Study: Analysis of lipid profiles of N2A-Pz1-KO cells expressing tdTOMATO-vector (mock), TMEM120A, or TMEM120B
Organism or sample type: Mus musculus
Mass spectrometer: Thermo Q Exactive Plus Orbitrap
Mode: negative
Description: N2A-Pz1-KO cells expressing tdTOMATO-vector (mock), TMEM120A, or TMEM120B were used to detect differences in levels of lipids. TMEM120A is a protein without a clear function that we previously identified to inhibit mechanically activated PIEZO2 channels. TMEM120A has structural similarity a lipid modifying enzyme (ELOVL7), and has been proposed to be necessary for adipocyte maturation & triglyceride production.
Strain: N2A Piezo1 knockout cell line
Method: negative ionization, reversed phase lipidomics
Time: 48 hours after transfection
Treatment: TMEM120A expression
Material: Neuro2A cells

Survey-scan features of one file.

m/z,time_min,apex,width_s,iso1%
592.3250,9.54,4.9e4,5,-
546.2807,9.55,2.4e5,10,-
727.3679,9.55,9.8e4,9,65
666.2992,9.55,9.7e4,12,-
1027.5792,9.55,7.4e4,7,-
261.1342,9.55,4.0e4,6,-
737.3885,9.56,2.3e5,10,50
1005.5978,9.56,1.6e5,6,60
579.2216,9.56,7.7e4,4,-
388.1550,9.56,3.9e4,7,-
402.2713,9.56,3.8e4,17,-
974.6332,9.57,1.6e5,7,35
333.2199,9.57,1.0e5,12,-
955.5831,9.57,7.3e4,5,-
1004.5836,9.57,6.9e4,7,-
770.4201,9.57,5.6e4,6,-
931.5812,9.57,5.6e4,8,-
548.4158,9.57,4.2e4,11,-
421.2721,9.58,8.0e4,12,-
692.4153,9.58,4.9e4,15,-
1045.6491,9.58,4.2e4,10,-
650.3666,9.58,3.8e4,5,-
664.4187,9.58,2.6e5,11,39
356.1864,9.58,5.6e4,8,-
341.1946,9.58,5.2e4,9,-
1061.5817,9.58,4.2e4,4,-
478.6220,9.58,3.9e4,9,-
769.4164,9.59,9.6e4,7,-
375.2365,9.59,7.6e4,8,-
578.3103,9.59,7.6e4,15,-
1007.6924,9.59,7.4e4,4,-
267.1601,9.59,4.1e4,17,-
1023.6444,9.60,2.3e5,13,58
586.3989,9.60,1.9e5,9,-
461.2669,9.60,6.8e4,4,-
584.3728,9.60,5.1e4,9,-
592.3613,9.60,5.0e4,9,-
1157.7007,9.60,4.3e4,4,-
512.3069,9.61,1.4e5,10,-
556.3174,9.61,1.4e5,12,-
